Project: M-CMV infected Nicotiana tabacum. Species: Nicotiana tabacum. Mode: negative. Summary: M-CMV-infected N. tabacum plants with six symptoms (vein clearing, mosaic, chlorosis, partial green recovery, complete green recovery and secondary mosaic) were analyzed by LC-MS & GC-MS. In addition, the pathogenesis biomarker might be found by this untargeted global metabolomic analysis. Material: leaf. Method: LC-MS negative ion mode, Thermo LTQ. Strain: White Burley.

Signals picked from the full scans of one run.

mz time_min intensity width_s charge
236.4 3.22 1.2e3 3 -
248.2 3.22 5.2e2 3 -
333.1 3.23 9.7e2 3 -
983.2 3.23 8.8e2 4 -
765.1 3.23 8.4e2 4 -
272.3 3.23 6.6e2 6 -
671.2 3.23 5.6e2 2 -
348.5 3.23 1.3e3 3 -
398.2 3.23 8.9e2 4 -
423.3 3.23 7.7e2 3 -
693.3 3.23 6.4e2 9 1
595.0 3.23 6.4e2 4 -
571.1 3.24 4.6e3 6 -
315.2 3.24 3.2e3 2 -
573.2 3.24 2.2e3 7 1
720.3 3.24 1.6e3 3 1
657.3 3.24 1.3e3 2 -
558.2 3.24 7.6e2 3 -
981.3 3.24 6.4e2 3 -
556.5 3.24 6.3e2 6 -
777.6 3.24 6.3e2 3 -
580.8 3.24 5.5e2 5 -
557.2 3.25 1.1e3 7 -
259.0 3.25 5.1e2 8 -
731.2 3.26 3.7e3 2 1
413.2 3.26 2.9e3 2 1
451.3 3.26 1.6e3 2 -
350.3 3.26 1.2e3 3 -
523.1 3.26 6.7e2 8 1
409.2 3.26 5.5e2 15 -
347.2 3.27 8.4e2 3 -
601.2 3.27 6.2e2 3 -
670.4 3.27 6.0e2 3 -
730.2 3.27 6.0e2 4 -
821.4 3.28 1.0e3 2 -
577.4 3.28 8.3e2 3 -
458.5 3.28 5.5e2 9 -
852.6 3.28 5.5e2 3 -
250.9 3.29 1.2e3 26 -
907.3 3.29 5.9e2 2 -
209.1 3.29 7.7e2 4 -
527.3 3.29 6.6e2 6 -
518.5 3.29 5.1e2 6 -
475.3 3.30 1.7e3 2 1
425.3 3.30 9.9e2 3 -
687.3 3.30 6.8e2 3 -
426.6 3.30 6.4e2 3 -
429.1 3.31 1.6e3 3 -
236.9 3.31 1.2e3 11 -
371.3 3.31 1.1e3 2 -
398.9 3.31 1.1e3 3 -
344.4 3.31 8.0e2 2 -
478.7 3.31 7.8e2 4 -
493.1 3.31 6.3e2 4 -
521.2 3.32 2.0e3 2 1
457.4 3.32 8.7e2 3 -
675.4 3.32 7.9e2 3 1
883.4 3.32 6.1e2 3 1
519.6 3.32 6.0e2 3 -
859.5 3.32 5.1e2 5 -
401.1 3.33 1.5e3 3 -
681.0 3.33 1.2e3 3 1
421.3 3.33 1.0e3 4 -
447.3 3.33 8.9e2 2 -
724.8 3.33 5.4e2 7 -
700.4 3.35 3.8e3 3 1
415.2 3.35 2.7e3 5 -
477.3 3.35 9.6e2 3 -
577.2 3.35 6.6e2 3 -
580.4 3.35 6.5e2 3 -
206.2 3.35 6.1e2 18 -
571.4 3.35 5.5e2 5 -
208.2 3.36 3.5e3 2 -
441.4 3.36 1.2e3 4 -
480.1 3.36 1.1e3 3 -
264.4 3.36 1.1e3 4 -
265.3 3.36 1.1e3 3 -
197.0 3.37 2.9e3 3 -
559.4 3.37 1.1e3 5 1
322.2 3.37 9.8e2 2 -
869.4 3.37 7.8e2 3 1
431.1 3.38 3.8e3 3 1
249.1 3.38 2.6e3 3 -
521.1 3.38 1.9e3 3 1
447.3 3.38 1.5e3 3 1
295.1 3.38 9.9e2 4 -
791.3 3.38 9.5e2 2 1
851.3 3.38 6.9e2 3 -
358.3 3.38 5.5e2 5 -
280.4 3.38 5.2e2 4 -
435.2 3.39 9.2e2 3 1
385.2 3.39 7.9e2 9 -
625.3 3.40 1.4e3 3 -
178.3 3.40 1.4e3 17 -
686.3 3.40 1.2e3 6 -
371.2 3.40 1.1e3 5 -
300.2 3.40 3.4e3 3 1
223.1 3.40 1.9e3 3 -
439.3 3.40 1.0e3 5 -
240.1 3.40 9.2e2 3 -
222.3 3.40 7.6e2 7 -
606.4 3.40 5.2e2 4 -
366.3 3.41 5.2e2 10 -
111.1 3.42 2.1e3 27 -
819.2 3.42 2.0e3 3 1
226.2 3.42 6.3e2 7 -
243.0 3.44 4.6e3 2 -
245.0 3.44 4.0e3 2 -
263.2 3.44 1.3e3 3 -
619.2 3.44 5.7e2 5 -
673.4 3.44 5.4e2 3 -
569.2 3.45 1.1e3 3 1
343.2 3.45 4.0e3 4 1
859.3 3.45 6.7e2 3 -
440.3 3.45 6.2e2 6 -
317.3 3.46 2.1e3 3 -
454.5 3.46 1.8e3 4 -
954.2 3.46 1.8e3 3 1
402.1 3.46 1.6e3 2 -
477.1 3.46 1.5e3 2 1
404.1 3.46 1.4e3 2 -
455.9 3.46 1.3e3 2 -
539.3 3.46 5.8e2 5 -
319.6 3.46 5.3e2 9 -
334.6 3.46 5.3e2 6 -
231.0 3.47 8.5e2 10 -
562.9 3.47 6.4e2 2 -
412.4 3.47 6.3e2 5 -
410.3 3.47 5.7e2 9 -
142.2 3.48 4.5e3 2 -
252.1 3.48 2.0e3 3 -
141.1 3.48 1.3e3 58 -
315.1 3.48 1.2e3 3 -
444.4 3.49 2.1e3 3 -
514.4 3.49 1.2e3 3 1
577.1 3.49 7.6e2 3 -
709.4 3.49 7.0e2 5 1
233.2 3.49 5.6e2 29 -
781.6 3.49 5.4e2 4 -
519.1 3.50 1.7e3 2 1
516.5 3.50 9.4e2 5 -
337.0 3.50 6.5e2 7 -
287.1 3.50 5.7e2 12 -
601.0 3.51 2.5e3 3 1
96.1 3.51 1.3e3 38 -
525.2 3.51 1.0e3 4 1
390.1 3.51 6.4e2 3 -
361.2 3.51 5.9e2 13 -
363.2 3.51 5.5e2 10 -
715.3 3.51 5.3e2 11 -
571.2 3.51 5.3e2 6 -
623.2 3.51 5.2e2 6 -
549.3 3.51 1.8e3 4 1
666.4 3.51 9.6e2 3 -
684.3 3.52 5.0e3 2 1
647.2 3.52 1.7e3 3 1
517.3 3.52 1.3e3 3 -
505.4 3.52 1.0e3 4 1
612.2 3.52 7.6e2 5 -
156.2 3.52 6.3e2 24 -
607.2 3.52 5.5e2 6 -
671.3 3.52 5.1e2 3 1
442.3 3.53 3.1e3 2 -
154.1 3.53 1.5e3 4 -
220.2 3.53 8.1e2 5 -
505.1 3.53 7.7e2 5 -
383.2 3.53 7.4e2 5 -
395.1 3.53 5.4e2 21 -
649.2 3.53 5.1e2 5 -
321.1 3.53 5.1e2 5 -
343.3 3.54 2.5e3 3 1
355.1 3.54 1.6e3 5 -
449.2 3.54 1.3e3 3 -
330.3 3.54 1.1e3 3 -
819.3 3.54 1.0e3 3 1
509.4 3.54 9.8e2 6 -
328.3 3.54 8.7e2 4 -
280.6 3.54 7.4e2 12 -
108.1 3.54 5.7e2 36 -
333.1 3.54 5.4e2 7 -
429.3 3.55 8.9e2 6 -
334.3 3.55 5.6e2 8 -
388.4 3.55 5.3e2 8 -
531.2 3.55 5.1e2 3 -
195.0 3.56 2.2e3 3 1
239.1 3.56 2.2e3 5 -
391.2 3.56 7.6e2 8 -
389.2 3.56 6.5e2 3 -
241.0 3.56 2.6e3 4 -
243.0 3.56 2.6e3 4 -
369.1 3.56 7.5e2 4 -
573.4 3.57 2.2e3 3 1
341.2 3.57 1.6e3 4 -
284.2 3.57 1.4e3 6 -
286.2 3.57 1.4e3 3 -
435.3 3.57 9.3e2 3 -
731.3 3.57 7.7e2 6 1
604.5 3.57 6.1e2 9 -
439.3 3.57 5.7e2 4 -
169.1 3.58 4.3e3 3 -
